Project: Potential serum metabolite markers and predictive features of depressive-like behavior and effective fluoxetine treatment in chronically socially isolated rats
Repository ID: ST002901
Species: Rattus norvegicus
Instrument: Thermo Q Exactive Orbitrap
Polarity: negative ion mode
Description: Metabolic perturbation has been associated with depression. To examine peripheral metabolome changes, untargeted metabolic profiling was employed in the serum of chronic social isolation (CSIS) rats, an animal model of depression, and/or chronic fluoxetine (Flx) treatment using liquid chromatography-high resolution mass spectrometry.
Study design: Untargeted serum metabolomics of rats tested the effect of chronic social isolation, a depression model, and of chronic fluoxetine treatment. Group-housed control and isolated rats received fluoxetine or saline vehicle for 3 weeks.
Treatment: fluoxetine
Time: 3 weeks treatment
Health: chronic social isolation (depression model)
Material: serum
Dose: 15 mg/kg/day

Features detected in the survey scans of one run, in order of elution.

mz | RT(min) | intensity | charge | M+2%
148.9922 | 16.92 | 2.3e4 | - | -
282.9967 | 16.92 | 2.3e4 | - | -
247.1300 | 16.92 | 2.3e4 | - | -
144.0313 | 16.92 | 2.2e4 | - | -
286.0263 | 16.92 | 2.1e4 | - | -
325.1616 | 16.92 | 2.1e4 | - | -
133.0518 | 16.92 | 1.9e4 | - | -
270.9709 | 16.92 | 1.9e4 | - | -
89.0423 | 16.92 | 1.6e4 | - | -
389.1329 | 16.92 | 1.3e4 | - | -
349.0606 | 16.92 | 1.3e4 | - | -
77.0156 | 16.92 | 1.3e4 | - | -
363.1771 | 16.92 | 1.2e4 | - | -
187.1096 | 16.92 | 1.1e4 | - | -
338.1972 | 16.92 | 1.1e4 | - | -
247.0386 | 16.92 | 1.1e4 | - | -
164.9483 | 16.92 | 9.6e3 | - | -
165.0566 | 16.92 | 9.4e3 | - | -
125.0368 | 16.92 | 8.6e3 | - | -
342.0875 | 16.92 | 8.1e3 | - | -
165.0202 | 16.92 | 7.3e3 | - | -
129.9769 | 16.98 | 1.3e5 | - | -
172.9586 | 16.98 | 8.2e4 | - | -
180.9739 | 16.98 | 6.8e4 | - | -
158.0833 | 16.98 | 4.3e4 | - | -
154.9485 | 16.98 | 3.3e4 | - | -
159.0672 | 16.98 | 2.9e4 | - | -
359.0161 | 16.98 | 2.4e4 | - | -
230.9972 | 16.98 | 2.0e4 | - | -
155.0473 | 16.98 | 1.9e4 | - | -
112.9910 | 16.98 | 1.6e4 | - | -
217.1197 | 16.98 | 1.4e4 | - | -
124.0416 | 16.98 | 1.3e4 | - | -
319.0632 | 16.98 | 1.2e4 | - | -
196.9213 | 16.98 | 1.2e4 | - | -
272.9678 | 16.98 | 1.1e4 | - | -
154.9973 | 16.98 | 1.0e4 | - | -
221.1550 | 16.98 | 9.3e3 | - | -
129.0400 | 16.98 | 9.2e3 | - | -
330.0524 | 16.98 | 9.1e3 | - | -
308.0187 | 16.98 | 7.4e3 | - | -
110.0373 | 16.98 | 7.4e3 | - | -
75.0090 | 17.03 | 4.1e5 | - | -
101.0254 | 17.03 | 3.6e5 | - | -
71.0139 | 17.03 | 9.9e4 | - | -
211.9141 | 17.03 | 4.0e4 | - | -
251.0772 | 17.03 | 3.7e4 | - | -
138.0320 | 17.03 | 3.3e4 | - | -
213.9111 | 17.03 | 2.4e4 | - | -
208.9351 | 17.03 | 1.5e4 | - | -
171.9874 | 17.03 | 1.3e4 | - | -
335.0547 | 17.03 | 1.2e4 | - | -
158.0469 | 17.03 | 9.1e3 | - | -
235.9540 | 17.03 | 8.7e3 | - | -
86.0253 | 17.03 | 8.5e3 | - | -
289.0489 | 17.03 | 7.5e3 | - | -
269.0877 | 17.09 | 8.2e4 | - | -
262.9895 | 17.09 | 2.6e4 | - | -
229.9526 | 17.09 | 2.5e4 | - | -
220.0079 | 17.09 | 1.1e4 | - | -
146.9397 | 17.15 | 2.9e5 | - | -
239.1152 | 17.15 | 2.5e5 | 1 | -
86.0002 | 17.15 | 1.4e5 | - | -
224.9997 | 17.15 | 3.6e4 | - | -
178.9212 | 17.15 | 2.4e4 | - | -
114.9912 | 17.15 | 1.6e4 | - | -
324.0925 | 17.15 | 1.5e4 | - | -
307.1025 | 17.15 | 1.2e4 | - | -
99.9267 | 17.15 | 1.1e4 | - | -
101.9820 | 17.15 | 1.1e4 | - | -
230.1513 | 17.15 | 1.1e4 | - | -
202.1204 | 17.20 | 4.6e4 | - | -
204.0486 | 17.20 | 1.8e4 | - | -
77.0156 | 17.20 | 1.2e4 | - | -
173.9634 | 17.20 | 7.6e3 | - | -
157.0128 | 17.26 | 2.5e5 | 1 | -
277.0126 | 17.26 | 2.0e5 | - | -
122.0260 | 17.26 | 1.1e5 | - | -
199.0707 | 17.26 | 7.7e4 | - | -
266.9838 | 17.26 | 3.6e4 | - | -
185.0131 | 17.26 | 3.2e4 | - | -
345.0002 | 17.26 | 1.4e4 | - | -
189.0418 | 17.26 | 1.3e4 | - | -
160.0229 | 17.26 | 8.9e3 | - | -
306.9992 | 17.26 | 8.8e3 | - | -
233.1508 | 17.31 | 1.8e5 | - | -
73.9707 | 17.31 | 9.2e4 | - | -
221.0126 | 17.31 | 6.8e4 | - | -
187.0427 | 17.31 | 6.2e4 | - | -
173.1304 | 17.31 | 2.1e4 | - | -
186.0463 | 17.31 | 1.5e4 | - | -
231.0075 | 17.31 | 1.5e4 | - | -
267.0573 | 17.31 | 1.2e4 | - | -
114.9354 | 17.31 | 1.1e4 | - | -
256.9554 | 17.31 | 1.0e4 | - | -
139.0525 | 17.31 | 8.9e3 | - | -
129.0570 | 17.37 | 3.0e5 | - | -
201.0387 | 17.37 | 2.0e5 | - | -
71.0139 | 17.37 | 9.5e4 | - | -
72.9932 | 17.37 | 4.1e4 | - | -
115.0162 | 17.37 | 2.5e4 | - | -
187.0088 | 17.37 | 1.5e4 | - | -
240.9468 | 17.37 | 1.2e4 | - | -
199.0231 | 17.37 | 1.0e4 | - | -
146.9842 | 17.43 | 5.6e4 | - | -
89.0340 | 17.43 | 5.1e4 | - | -
238.9498 | 17.43 | 1.5e4 | - | -
100.9545 | 17.43 | 9.2e3 | - | -
127.0046 | 17.43 | 8.3e3 | - | -
180.9245 | 17.43 | 7.7e3 | - | -
174.0028 | 17.48 | 2.6e5 | 1 | -
129.0206 | 17.48 | 3.0e4 | - | -
211.0842 | 17.48 | 1.7e4 | - | -
177.0129 | 17.48 | 1.2e4 | - | -
116.9085 | 17.54 | 2.0e5 | - | -
89.0476 | 17.54 | 6.0e4 | - | -
89.0339 | 17.54 | 5.4e4 | - | -
229.9374 | 17.54 | 8.9e3 | - | -
96.9704 | 17.59 | 4.8e4 | - | -
89.0156 | 17.59 | 3.4e4 | - | -
269.0253 | 17.59 | 1.4e4 | - | -
293.0488 | 17.59 | 8.7e3 | - | -
94.9815 | 17.59 | 8.7e3 | - | -
129.0400 | 17.59 | 7.6e3 | - | -
243.9680 | 17.65 | 3.5e4 | - | -
89.0345 | 17.65 | 3.1e4 | - | -
77.0155 | 17.65 | 1.3e4 | - | -
100.9345 | 17.65 | 9.2e3 | - | -
308.9962 | 17.65 | 7.8e3 | - | -
86.0002 | 17.76 | 1.4e5 | - | -
161.0941 | 17.76 | 8.7e4 | - | -
101.0271 | 17.76 | 7.5e3 | - | -
146.9397 | 17.81 | 3.3e5 | - | -
217.0301 | 17.81 | 1.1e4 | - | -
394.8900 | 17.81 | 7.9e3 | - | -
61.9883 | 17.87 | 5.0e5 | - | -
118.9054 | 17.87 | 2.4e5 | - | -
89.0027 | 17.87 | 6.6e4 | - | -
352.8533 | 17.87 | 1.7e4 | - | -
135.0771 | 17.87 | 1.4e4 | - | -
384.9352 | 17.87 | 1.3e4 | - | -
233.9305 | 17.87 | 1.0e4 | - | -
207.9317 | 17.87 | 9.6e3 | - | -
360.9739 | 17.87 | 9.4e3 | - | -
178.8161 | 17.87 | 8.5e3 | - | -
249.9418 | 17.87 | 8.1e3 | - | -
75.9666 | 17.87 | 8.0e3 | - | -
89.0483 | 17.93 | 3.7e4 | - | -
148.9712 | 17.93 | 9.1e3 | - | -
215.0334 | 17.98 | 2.7e4 | - | -
293.1353 | 17.98 | 2.4e4 | - | -
112.9909 | 17.98 | 1.6e4 | - | -
342.9569 | 17.98 | 8.9e3 | - | -
110.0010 | 17.98 | 8.2e3 | - | -
71.0139 | 18.04 | 9.6e4 | - | -
242.0521 | 18.04 | 2.6e4 | - | -
77.0157 | 18.04 | 1.8e4 | - | -
238.9319 | 18.04 | 1.1e4 | - | -
186.9236 | 18.04 | 7.7e3 | - | -
89.0279 | 18.09 | 2.4e5 | - | -
80.9172 | 18.09 | 1.2e4 | - | -
73.9707 | 18.15 | 8.8e4 | - | -
187.1095 | 18.15 | 5.2e4 | - | -
375.1384 | 18.15 | 4.2e4 | - | -
230.1259 | 18.15 | 2.6e4 | - | -
419.1646 | 18.15 | 1.2e4 | - | -
365.1095 | 18.15 | 9.9e3 | - | -
89.0165 | 18.20 | 2.7e4 | - | -
88.9889 | 18.20 | 1.1e4 | - | -
178.8427 | 18.20 | 8.0e3 | - | -
89.0471 | 18.26 | 6.8e4 | - | -
129.0206 | 18.26 | 2.4e4 | - | -
116.9085 | 18.31 | 2.2e5 | - | -
89.0342 | 18.31 | 4.6e4 | - | -
386.8416 | 18.31 | 1.0e4 | - | -
248.9606 | 18.37 | 4.7e4 | - | -
114.9912 | 18.37 | 2.1e4 | - | -
256.9366 | 18.37 | 1.4e4 | - | -
136.0415 | 18.37 | 1.3e4 | - | -
274.1518 | 18.37 | 9.1e3 | - | -
214.8805 | 18.37 | 8.7e3 | - | -
246.1459 | 18.42 | 1.4e4 | - | -
89.0085 | 18.42 | 1.2e4 | - | -
180.9244 | 18.42 | 7.5e3 | - | -
300.9624 | 18.48 | 9.9e3 | - | -
75.0091 | 18.53 | 3.4e5 | - | -
118.9054 | 18.59 | 2.7e5 | - | -
162.8950 | 18.59 | 3.8e4 | - | -
75.0089 | 18.65 | 3.9e5 | - | -
134.8662 | 18.65 | 3.4e5 | - | -
129.0570 | 18.65 | 3.2e5 | - | -
112.9910 | 18.65 | 1.8e4 | - | -
164.8919 | 18.65 | 1.5e4 | - | -
115.0221 | 18.65 | 1.5e4 | - | -
146.0259 | 18.65 | 9.0e3 | - | -
161.8435 | 18.65 | 7.8e3 | - | -
139.0524 | 18.65 | 7.8e3 | - | -
71.0139 | 18.70 | 9.5e4 | - | -
129.0206 | 18.70 | 2.6e4 | - | -
87.0207 | 18.70 | 7.5e3 | - | -
61.9882 | 18.76 | 4.8e5 | - | -
89.0031 | 18.76 | 5.1e4 | - | -
180.8795 | 18.76 | 9.2e3 | - | -
116.9084 | 18.81 | 2.8e5 | - | -
89.0160 | 18.81 | 4.3e4 | - | -
173.9633 | 18.81 | 7.9e3 | - | -
122.0260 | 18.87 | 1.1e5 | - | -
162.8401 | 18.92 | 2.9e5 | - | -
101.0254 | 18.98 | 2.5e5 | - | -
86.0002 | 18.98 | 1.3e5 | - | -
117.0571 | 18.98 | 1.2e5 | - | -
89.0214 | 18.98 | 1.0e5 | - | -
94.9816 | 18.98 | 7.4e3 | - | -
140.0113 | 18.98 | 7.4e3 | - | -
326.9032 | 19.03 | 1.5e4 | - | -
127.0049 | 19.03 | 7.8e3 | - | -
580.2785 | 19.03 | 7.6e3 | - | -
89.0479 | 19.09 | 5.7e4 | - | -
129.0206 | 19.09 | 2.8e4 | - | -
112.0054 | 19.09 | 9.2e3 | - | -
89.0225 | 19.14 | 2.6e5 | - | -
89.0224 | 19.14 | 2.4e5 | - | -
170.9452 | 19.20 | 1.1e4 | - | -
101.0255 | 19.25 | 2.4e5 | - | -
120.9025 | 19.25 | 8.2e4 | - | -
108.0468 | 19.25 | 1.1e4 | - | -
75.0090 | 19.31 | 3.6e5 | - | -
129.0571 | 19.31 | 3.0e5 | - | -
89.0150 | 19.31 | 3.3e4 | - | -
324.9238 | 19.31 | 1.8e4 | - | -
84.9436 | 19.31 | 1.8e4 | - | -
234.9549 | 19.31 | 1.5e4 | - | -
119.0362 | 19.36 | 4.2e4 | - | -
132.8711 | 19.36 | 7.9e3 | - | -
182.9893 | 19.42 | 7.7e3 | - | -
101.0254 | 19.48 | 2.5e5 | - | -
120.9025 | 19.48 | 9.0e4 | - | -
89.0336 | 19.48 | 4.0e4 | - | -
186.8923 | 19.48 | 9.4e3 | - | -
368.9499 | 19.48 | 8.7e3 | - | -
110.0010 | 19.48 | 8.2e3 | - | -
144.9929 | 19.48 | 7.6e3 | - | -
116.9085 | 19.53 | 2.7e5 | - | -
82.9464 | 19.53 | 2.5e4 | - | -
89.0097 | 19.53 | 9.3e3 | - | -
394.8902 | 19.53 | 9.1e3 | - | -
346.9679 | 19.53 | 7.7e3 | - | -
118.9054 | 19.59 | 2.4e5 | - | -
83.0255 | 19.59 | 7.1e4 | - | -
232.9755 | 19.59 | 1.7e4 | - | -
112.9910 | 19.64 | 1.7e4 | - | -
77.0157 | 19.64 | 1.6e4 | - | -
337.0128 | 19.64 | 1.2e4 | - | -
94.0395 | 19.70 | 1.3e4 | - | -
302.9420 | 19.70 | 1.3e4 | - | -
89.0475 | 19.75 | 5.8e4 | - | -
135.0465 | 19.75 | 8.6e3 | - | -
61.9883 | 19.81 | 4.5e5 | - | -
160.8430 | 19.81 | 3.6e5 | - | -
129.0570 | 19.81 | 3.3e5 | - | -
157.8731 | 19.81 | 9.2e4 | - | -
73.9707 | 19.81 | 8.4e4 | - | -
137.0255 | 19.81 | 7.7e4 | - | -
159.8705 | 19.81 | 2.2e4 | - | -
112.9836 | 19.81 | 1.4e4 | - | -
159.1036 | 19.81 | 1.4e4 | - | -
143.8662 | 19.81 | 1.2e4 | - | -
153.0316 | 19.81 | 1.0e4 | - | -
163.8406 | 19.81 | 9.3e3 | - | -
89.0025 | 19.86 | 6.6e4 | - | -
128.0543 | 19.86 | 1.1e4 | - | -
378.2409 | 19.86 | 8.0e3 | - | -
134.0373 | 19.86 | 7.6e3 | - | -
71.0139 | 19.97 | 7.3e4 | - | -
75.0090 | 20.03 | 3.8e5 | - | -
89.0041 | 20.03 | 4.1e4 | - | -
89.0335 | 20.03 | 4.1e4 | - | -
219.9861 | 20.03 | 1.5e4 | - | -
208.9540 | 20.03 | 1.4e4 | - | -
460.9536 | 20.03 | 1.3e4 | - | -
386.8944 | 20.03 | 9.6e3 | - | -
304.9139 | 20.08 | 1.2e5 | - | -
164.9281 | 20.08 | 4.6e4 | - | -
174.9486 | 20.08 | 2.8e4 | - | -
166.9252 | 20.08 | 1.6e4 | - | -
150.9551 | 20.08 | 1.1e4 | - | -
233.1549 | 20.08 | 1.0e4 | - | -
174.9672 | 20.08 | 1.0e4 | - | -
440.8886 | 20.08 | 8.8e3 | - | -
176.9259 | 20.08 | 8.3e3 | - | -
232.9149 | 20.08 | 8.0e3 | - | -
136.9335 | 20.08 | 7.5e3 | - | -
146.9624 | 20.14 | 4.1e5 | 1 | 2
118.9675 | 20.14 | 9.8e4 | - | -
178.9498 | 20.14 | 9.1e4 | - | -
188.9725 | 20.14 | 8.7e4 | - | -
89.0474 | 20.14 | 5.8e4 | - | -
348.9401 | 20.14 | 4.3e4 | - | -
89.0017 | 20.14 | 3.6e4 | - | -
416.9277 | 20.14 | 1.7e4 | - | -
130.9668 | 20.14 | 1.7e4 | - | -
434.8718 | 20.14 | 1.1e4 | - | -
177.9531 | 20.14 | 1.0e4 | - | -
197.0228 | 20.14 | 9.8e3 | - | -
388.8740 | 20.14 | 9.8e3 | - | -
193.8777 | 20.14 | 9.7e3 | - | -
484.9146 | 20.14 | 9.6e3 | - | -
232.9982 | 20.14 | 8.4e3 | - | -
218.9827 | 20.19 | 2.4e5 | - | -
242.9435 | 20.19 | 6.3e4 | - | -
320.8861 | 20.19 | 5.0e4 | - | -
286.9696 | 20.19 | 4.2e4 | - | -
263.0084 | 20.19 | 3.3e4 | - | -
191.9470 | 20.19 | 2.8e4 | - | -
372.9012 | 20.19 | 2.3e4 | - | -
174.9632 | 20.19 | 2.3e4 | - | -
330.9959 | 20.19 | 2.1e4 | - | -
392.9662 | 20.19 | 1.8e4 | - | -
318.9068 | 20.19 | 1.7e4 | - | -
310.9308 | 20.19 | 1.7e4 | - | -
235.9727 | 20.19 | 1.2e4 | - | -
318.9295 | 20.19 | 8.7e3 | - | -
182.9466 | 20.19 | 7.9e3 | - | -
174.8657 | 20.19 | 7.6e3 | - | -
174.9649 | 20.25 | 3.0e4 | - | -
130.8763 | 20.25 | 1.1e4 | - | -
310.8574 | 20.25 | 8.2e3 | - | -
478.8982 | 20.25 | 8.0e3 | - | -
450.8439 | 20.25 | 7.4e3 | - | -
89.0482 | 20.30 | 4.1e4 | - | -
77.0157 | 20.36 | 1.4e4 | - | -
199.8875 | 20.36 | 8.5e3 | - | -
352.8534 | 20.41 | 9.8e3 | - | -
110.0010 | 20.41 | 7.3e3 | - | -
354.9571 | 20.46 | 1.6e4 | - | -
98.9078 | 20.46 | 1.2e4 | - | -
172.9775 | 20.46 | 8.2e3 | - | -
140.0113 | 20.46 | 7.7e3 | - | -
127.0162 | 20.52 | 4.4e4 | - | -
113.0005 | 20.52 | 3.5e4 | - | -
422.9445 | 20.52 | 1.0e4 | - | -
88.9889 | 20.52 | 1.0e4 | - | -
112.0054 | 20.52 | 8.9e3 | - | -
103.9212 | 20.52 | 8.4e3 | - | -
122.8996 | 20.57 | 1.1e4 | - | -
186.9235 | 20.57 | 7.7e3 | - | -
398.9831 | 20.63 | 1.2e4 | - | -
61.9883 | 20.68 | 4.7e5 | - | -
86.0002 | 20.68 | 1.3e5 | - | -
89.0470 | 20.74 | 6.3e4 | - | -
102.0206 | 20.74 | 1.6e4 | - | -
101.9820 | 20.74 | 1.1e4 | - | -
132.8691 | 20.79 | 5.2e5 | - | -
101.0254 | 20.79 | 1.9e5 | - | -
129.0206 | 20.79 | 2.5e4 | - | -
174.8295 | 20.79 | 7.9e3 | - | -
159.0309 | 20.79 | 7.5e3 | - | -
170.8341 | 20.85 | 3.6e4 | - | -
168.8372 | 20.85 | 2.4e4 | - | -
103.9531 | 20.90 | 1.1e4 | - | -
148.9712 | 20.90 | 8.0e3 | - | -
127.0049 | 20.90 | 7.4e3 | - | -
122.0261 | 20.96 | 1.2e5 | - | -
172.8310 | 21.01 | 1.7e4 | - | -
121.0722 | 21.01 | 1.3e4 | - | -
129.0570 | 21.07 | 3.2e5 | - | -
86.0002 | 21.07 | 1.3e5 | - | -
89.0341 | 21.07 | 4.0e4 | - | -
75.0090 | 21.12 | 3.9e5 | - | -
157.0879 | 21.12 | 1.5e4 | - | -
95.0258 | 21.12 | 1.4e4 | - | -
89.0429 | 21.12 | 1.2e4 | - | -
176.8441 | 21.12 | 9.3e3 | - | -
114.9354 | 21.12 | 9.3e3 | - | -
100.9545 | 21.12 | 8.7e3 | - | -
238.9319 | 21.12 | 8.6e3 | - | -
394.8905 | 21.12 | 8.2e3 | - | -
251.0772 | 21.12 | 7.9e3 | - | -
116.9084 | 21.18 | 2.6e5 | - | -
77.0156 | 21.18 | 1.2e4 | - | -
118.9054 | 21.23 | 2.4e5 | - | -
240.9469 | 21.23 | 8.1e3 | - | -
132.8690 | 21.29 | 4.8e5 | - | -
129.0206 | 21.29 | 2.6e4 | - | -
99.9266 | 21.29 | 8.1e3 | - | -
91.0292 | 21.35 | 1.8e5 | - | -
116.9085 | 21.40 | 2.4e5 | - | -
148.9810 | 21.40 | 2.1e4 | - | -
94.9815 | 21.40 | 7.3e3 | - | -
89.0029 | 21.46 | 5.4e4 | - | -
145.0518 | 21.46 | 3.8e4 | - | -
360.9739 | 21.51 | 8.7e3 | - | -
186.9237 | 21.51 | 8.1e3 | - | -
61.9882 | 21.68 | 4.7e5 | - | -
112.9910 | 21.68 | 1.4e4 | - | -
159.9803 | 21.68 | 7.8e3 | - | -
160.8430 | 21.73 | 4.0e5 | - | -
129.0570 | 21.73 | 3.2e5 | - | -
91.0293 | 21.73 | 2.0e5 | - | -
187.0427 | 21.73 | 2.4e4 | - | -
